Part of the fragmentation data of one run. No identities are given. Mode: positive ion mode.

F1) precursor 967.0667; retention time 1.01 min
strong (>30%): 922.010
medium (5-30%): 124.042 303.227 448.836 500.882 718.291 919.577 922.183 923.012 924.032

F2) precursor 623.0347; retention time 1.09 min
strong (>30%): 165.001 247.939 394.814 433.969 456.005 475.987 477.998 540.008 558.034 623.034

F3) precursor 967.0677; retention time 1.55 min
strong (>30%): 922.008
medium (5-30%): 376.056 440.907 802.750 879.121 921.682 922.117 923.017 924.032 928.593

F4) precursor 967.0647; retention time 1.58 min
strong (>30%): 922.011
medium (5-30%): 115.041 612.182 673.516 706.704 710.853 759.609 923.019 923.999 926.015

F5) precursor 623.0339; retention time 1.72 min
strong (>30%): 124.137 289.012 290.935 331.909 394.818 476.201 477.996 540.021 558.021 623.035

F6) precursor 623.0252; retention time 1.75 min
strong (>30%): 77.994 101.998 226.980 270.889 322.303 327.963 477.995 540.010 558.049 623.029

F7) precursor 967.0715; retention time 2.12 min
strong (>30%): 922.007
medium (5-30%): 115.057 603.820 614.643 680.851 712.682 771.544 776.111 859.913 923.013

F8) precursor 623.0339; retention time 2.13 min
strong (>30%): 283.102 334.940 367.852 391.975 440.874 444.756 540.001 558.073 620.141 623.029

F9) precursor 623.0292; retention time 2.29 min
strong (>30%): 289.960 290.004 290.918 302.882 316.817 351.887 452.397 540.001 558.012 623.022

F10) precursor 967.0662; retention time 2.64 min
strong (>30%): 922.009
medium (5-30%): 237.157 251.101 557.111 737.323 740.885 879.828 922.141 923.007 924.010

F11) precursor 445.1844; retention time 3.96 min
strong (>30%): 233.079
medium (5-30%): 109.108 110.849 113.063 171.011 191.104 218.831 234.083 238.095 445.183

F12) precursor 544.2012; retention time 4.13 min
strong (>30%): 181.052 185.085
medium (5-30%): 93.075 140.058 153.058 199.065 207.225 209.089 326.130 333.149

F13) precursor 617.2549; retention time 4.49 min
strong (>30%): 617.258
medium (5-30%): 107.052 133.059 269.128 269.167 335.099 390.159 432.839 446.220 491.121

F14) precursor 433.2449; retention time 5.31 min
strong (>30%): 125.101 227.129
medium (5-30%): 97.105 110.106 119.089 171.101 189.113 281.926 333.980 397.221

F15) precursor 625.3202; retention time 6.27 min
strong (>30%): 437.209 625.315
medium (5-30%): 121.877 125.102 189.114 333.101 423.203 438.217 558.002 622.023

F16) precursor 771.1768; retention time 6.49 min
strong (>30%): 337.104 338.111
medium (5-30%): 142.952 146.096 147.976 205.113 311.128 339.104 455.319 493.397

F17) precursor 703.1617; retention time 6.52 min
strong (>30%): 389.047 407.054 409.055
medium (5-30%): 337.103 338.105 390.047 391.031 408.056 410.053 433.232

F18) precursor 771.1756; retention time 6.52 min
strong (>30%): 337.105
medium (5-30%): 142.952 159.105 316.269 333.011 338.105 349.241 455.184 457.060 616.231

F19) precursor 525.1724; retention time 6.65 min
strong (>30%): 525.171
medium (5-30%): 124.086 131.090 137.100 139.078 146.115 292.214 373.201 381.949 429.166

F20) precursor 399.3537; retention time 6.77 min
strong (>30%): 296.294
medium (5-30%): 93.013 107.092 148.119 210.038 297.298 298.307 313.120 337.389 379.316

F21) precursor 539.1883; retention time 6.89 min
strong (>30%): 539.185
medium (5-30%): 105.077 164.937 222.134 250.084 252.979 279.173 294.837 393.204 423.281

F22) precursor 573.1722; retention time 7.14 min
strong (>30%): 573.172
medium (5-30%): 105.040 110.970 124.101 161.097 218.126 233.080 247.203 413.256 553.340

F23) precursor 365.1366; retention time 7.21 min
strong (>30%): 365.136
medium (5-30%): 56.012 94.077 105.048 165.123 175.114 186.925 282.876 285.186 347.219

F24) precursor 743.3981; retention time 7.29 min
strong (>30%): 133.092 483.368
medium (5-30%): 229.091 259.169 337.116 365.136 366.136 401.203 481.072 484.377

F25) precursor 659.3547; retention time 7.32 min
strong (>30%): 365.137
medium (5-30%): 124.086 167.904 177.127 319.223 329.051 366.139 371.165 451.282 459.255

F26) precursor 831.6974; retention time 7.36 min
strong (>30%): 184.076
medium (5-30%): 112.983 140.079 185.082 185.125 281.216 315.294 377.190 507.345 831.696

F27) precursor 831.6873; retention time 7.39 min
strong (>30%): 184.075
medium (5-30%): 155.158 186.086 208.101 215.017 322.264 336.262 369.268 689.644 701.076

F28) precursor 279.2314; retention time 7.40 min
strong (>30%): 149.027
medium (5-30%): 107.089 109.069 111.050 117.072 121.032 150.031 179.085 192.097 204.100

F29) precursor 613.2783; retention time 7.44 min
strong (>30%): 301.141 335.125 336.127 337.109
medium (5-30%): 107.054 215.104 271.134 335.077 335.251 611.349

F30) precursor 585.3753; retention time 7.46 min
strong (>30%): 301.141 307.226
medium (5-30%): 201.095 206.073 209.094 277.223 302.147 307.190 310.319 379.262

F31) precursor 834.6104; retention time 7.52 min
strong (>30%): 184.075
medium (5-30%): 116.863 133.090 177.115 185.082 227.241 284.884 301.143 831.699 834.614

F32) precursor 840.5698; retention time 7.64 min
strong (>30%): 133.082 181.082 212.062 249.183 363.261 364.827 488.978 511.095 750.792 840.570

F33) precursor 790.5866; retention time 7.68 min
strong (>30%): 89.064 133.088 177.114 790.582
medium (5-30%): 117.092 221.137 267.191 271.262 309.188 353.223

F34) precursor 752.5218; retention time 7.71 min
strong (>30%): 752.515
medium (5-30%): 89.067 247.129 327.236 341.156 347.182 442.407 456.257 509.200 522.246

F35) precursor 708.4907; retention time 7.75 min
strong (>30%): 708.494
medium (5-30%): 135.126 166.092 233.006 311.237 349.250 357.003 405.186 672.149 705.414

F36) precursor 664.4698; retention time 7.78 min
strong (>30%): 664.465
medium (5-30%): 129.057 284.012 313.271 321.240 349.242 363.306 436.195 463.294 662.498

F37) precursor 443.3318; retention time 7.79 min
strong (>30%): 443.333
medium (5-30%): 123.997 147.124 164.934 165.090 173.071 203.215 225.187 307.221 355.974

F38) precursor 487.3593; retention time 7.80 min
strong (>30%): 487.361
medium (5-30%): 97.071 153.137 177.113 191.035 230.280 271.088 305.255 365.298 456.006

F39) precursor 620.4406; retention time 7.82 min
strong (>30%): 321.236 620.439
medium (5-30%): 81.089 213.083 287.163 323.160 324.194 350.274 351.164 361.131

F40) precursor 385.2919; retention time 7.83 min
strong (>30%): 385.294
medium (5-30%): 131.088 149.086 181.066 214.198 266.081 305.332 315.156 324.327 325.338

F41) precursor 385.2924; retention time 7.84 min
strong (>30%): 385.291
medium (5-30%): 81.074 97.067 124.128 136.106 249.183 257.188 324.323 383.155 383.240

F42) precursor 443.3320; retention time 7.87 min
strong (>30%): 443.333
medium (5-30%): 135.002 140.074 176.123 184.080 207.179 217.082 264.278 297.275 360.074

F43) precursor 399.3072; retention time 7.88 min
strong (>30%): 399.309
medium (5-30%): 111.127 142.942 197.015 199.152 203.187 247.173 265.213 296.286 310.147

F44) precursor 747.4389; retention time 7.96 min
strong (>30%): 445.231 446.234
medium (5-30%): 177.112 220.124 308.297 325.205 333.102 447.244 477.321 503.114

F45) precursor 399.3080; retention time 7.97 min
strong (>30%): 399.307
medium (5-30%): 97.108 109.100 111.047 135.126 184.077 217.111 296.300 325.179 393.756

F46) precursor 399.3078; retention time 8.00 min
strong (>30%): 399.307
medium (5-30%): 84.085 98.990 109.069 124.044 175.074 205.192 255.251 265.135 267.117

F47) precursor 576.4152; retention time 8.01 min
strong (>30%): 576.413
medium (5-30%): 161.064 164.930 166.093 221.137 231.204 414.793 494.254 529.453 573.939

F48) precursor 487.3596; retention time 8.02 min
strong (>30%): 487.360
medium (5-30%): 96.924 105.073 131.040 132.883 215.090 229.082 311.125 359.283 471.326

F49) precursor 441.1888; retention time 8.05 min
strong (>30%): 93.073 109.106 123.123 152.997 240.121 277.187 304.916 315.280 438.240 439.231

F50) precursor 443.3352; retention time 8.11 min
strong (>30%): 443.334
medium (5-30%): 96.087 136.083 142.951 151.149 179.067 199.074 266.831 337.207 441.271

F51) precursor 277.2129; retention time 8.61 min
strong (>30%): 149.026
medium (5-30%): 91.051 109.069 119.093 120.973 155.961 160.092 166.944 205.102 216.126

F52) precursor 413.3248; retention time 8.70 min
strong (>30%): 413.321
medium (5-30%): 81.076 95.091 107.094 115.091 130.075 135.080 165.049 193.112 241.033

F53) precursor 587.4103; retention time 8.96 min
strong (>30%): 587.412
medium (5-30%): 175.127 177.126 177.143 178.140 198.998 242.842 263.176 283.276 521.420

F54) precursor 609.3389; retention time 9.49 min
strong (>30%): 609.340
medium (5-30%): 123.045 135.002 205.110 283.189 285.132 308.114 334.234 516.728 607.312

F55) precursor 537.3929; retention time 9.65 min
strong (>30%): 537.394
medium (5-30%): 85.109 86.104 89.063 135.032 157.098 282.278 282.306 321.062 535.327

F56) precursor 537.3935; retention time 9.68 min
strong (>30%): 537.394
medium (5-30%): 88.089 140.090 145.988 156.809 181.082 209.094 275.254 282.282 493.359

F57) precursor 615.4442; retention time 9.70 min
strong (>30%): 615.444
medium (5-30%): 122.079 133.091 142.954 180.909 231.066 312.289 315.188 416.362 433.348

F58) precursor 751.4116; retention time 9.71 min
strong (>30%): 709.378 710.382 711.378 712.380
medium (5-30%): 127.084 138.905 164.932 269.096 295.124 749.488

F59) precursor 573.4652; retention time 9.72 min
strong (>30%): 571.413
medium (5-30%): 90.983 107.059 221.155 265.136 315.192 343.216 403.332 471.295 531.399

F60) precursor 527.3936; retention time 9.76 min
strong (>30%): 527.388
medium (5-30%): 130.168 157.108 213.144 219.134 245.152 246.121 293.177 341.164 428.067

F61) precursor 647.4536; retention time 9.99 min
strong (>30%): 647.459
medium (5-30%): 135.059 217.009 221.116 291.118 329.177 441.292 442.306 468.387 528.511

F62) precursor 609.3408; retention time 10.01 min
strong (>30%): 609.342
medium (5-30%): 92.014 95.088 143.018 161.147 310.351 327.189 329.220 541.379 606.529

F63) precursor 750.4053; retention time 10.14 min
strong (>30%): 709.380 710.381 711.377
medium (5-30%): 712.385 713.389
weak (<5%): 747.503

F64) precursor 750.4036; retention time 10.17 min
strong (>30%): 709.379 710.383 711.379
medium (5-30%): 709.486 710.482 712.381
weak (<5%): 334.838 711.459 713.396 747.853

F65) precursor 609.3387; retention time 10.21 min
strong (>30%): 609.335
medium (5-30%): 169.088 283.264 297.183
weak (<5%): 163.083 178.149 193.134 209.083 282.315 337.151

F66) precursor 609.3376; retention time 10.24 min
strong (>30%): 609.337
medium (5-30%): 123.050 123.124 163.197 203.978 282.312 322.162 588.323
weak (<5%): 217.123 279.119

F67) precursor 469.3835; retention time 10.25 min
strong (>30%): 469.384
medium (5-30%): 89.063 111.121 137.135 217.059 346.819 413.260 426.358 466.528 467.532

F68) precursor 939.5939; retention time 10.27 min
strong (>30%): 939.597
medium (5-30%): 135.106 383.096 417.218 527.295 582.241 638.293 687.521 694.359 935.625

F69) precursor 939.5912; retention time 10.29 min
strong (>30%): 939.593
medium (5-30%): 158.969 312.083 381.196 421.953 475.381 527.288 917.582 935.608 936.642

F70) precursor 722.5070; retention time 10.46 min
strong (>30%): 685.440
medium (5-30%): 123.043 269.138 317.090 317.235 605.564 655.515 683.291 720.486 720.574

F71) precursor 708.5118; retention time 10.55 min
strong (>30%): 495.263 551.328 607.390 608.399 663.453
medium (5-30%): 552.332 553.327 609.394 664.455 665.461

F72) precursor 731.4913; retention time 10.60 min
strong (>30%): 686.440 687.439 688.437
medium (5-30%): 89.065 184.080 513.421 684.408 685.436 685.516 705.443

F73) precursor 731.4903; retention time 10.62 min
strong (>30%): 686.437 687.441
medium (5-30%): 184.074 224.183 551.329 664.451 679.772 685.436 688.439 689.434

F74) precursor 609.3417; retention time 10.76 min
strong (>30%): 609.341
medium (5-30%): 135.013 165.128 231.099 282.320 307.124 426.400 443.311 520.586 606.716

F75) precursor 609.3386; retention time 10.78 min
strong (>30%): 609.337
medium (5-30%): 149.988 269.311 282.315 285.106 315.188 467.221 470.441 503.265 606.352

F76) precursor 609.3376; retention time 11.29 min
strong (>30%): 609.337
medium (5-30%): 225.249 243.142 282.312 316.191 347.186 510.560 520.590 547.282 607.341

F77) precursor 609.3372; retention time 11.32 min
strong (>30%): 609.340
medium (5-30%): 177.095 220.139 282.316 344.321 352.070 493.547 520.589 606.475 607.320

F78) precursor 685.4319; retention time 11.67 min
strong (>30%): 685.436
medium (5-30%): 201.014 231.061 259.127 283.075 335.216 348.294 374.169 399.206 570.282

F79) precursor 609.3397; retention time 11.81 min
strong (>30%): 609.338
medium (5-30%): 255.117 270.314 282.315 356.193 372.231 494.559 520.581 592.367 594.416

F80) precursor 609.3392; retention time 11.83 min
strong (>30%): 282.311 609.340
medium (5-30%): 87.049 111.094 145.020 179.101 293.198 316.824 520.580 523.592

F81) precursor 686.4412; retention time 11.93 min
strong (>30%): 686.440
medium (5-30%): 87.049 178.094 185.120 216.974 238.955 353.160 499.829 622.767 631.438

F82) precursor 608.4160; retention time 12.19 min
strong (>30%): 608.420
medium (5-30%): 81.076 117.103 243.948 261.133 282.311 284.306 311.306 347.251 605.431

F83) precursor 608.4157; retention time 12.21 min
strong (>30%): 283.312 605.559 606.528 608.414
medium (5-30%): 149.931 177.132 184.007 249.161 307.154 375.277

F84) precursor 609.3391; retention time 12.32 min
strong (>30%): 609.338
medium (5-30%): 138.989 213.016 223.051 282.316 283.323 321.123 382.669 443.210 585.892

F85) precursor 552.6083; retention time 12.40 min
strong (>30%): 254.287 282.312 550.625
medium (5-30%): 89.060 135.006 226.252 327.218 347.368 455.358 507.570

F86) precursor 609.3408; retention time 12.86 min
strong (>30%): 609.342
medium (5-30%): 198.063 215.008 254.315 270.314 282.321 283.321 310.131 454.515 539.435

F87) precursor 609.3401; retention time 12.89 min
strong (>30%): 609.341
medium (5-30%): 181.083 184.985 282.319 307.152 356.167 520.577 521.589 563.427 607.324

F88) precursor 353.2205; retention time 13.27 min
strong (>30%): 124.091 148.090 230.142
medium (5-30%): 107.066 119.009 121.082 148.117 189.113 190.124 231.140

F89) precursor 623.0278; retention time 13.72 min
strong (>30%): 191.007 230.890 264.870 490.390 496.900 543.435 577.282 599.811 600.771 623.033

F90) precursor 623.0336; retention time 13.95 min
strong (>30%): 239.059 331.950 353.960 425.070 477.988 540.011 558.014
medium (5-30%): 444.798 473.325 486.493

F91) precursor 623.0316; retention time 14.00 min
strong (>30%): 271.927 393.964 399.850 413.434 426.999 449.333 460.820 487.730 540.018 623.034

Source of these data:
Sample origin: Mus musculus
Acquired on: maXis
Method: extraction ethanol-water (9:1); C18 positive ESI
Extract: ethanol-water (9:1)
Sex: female
Health: healthy
Genotype: germ free
Dataset: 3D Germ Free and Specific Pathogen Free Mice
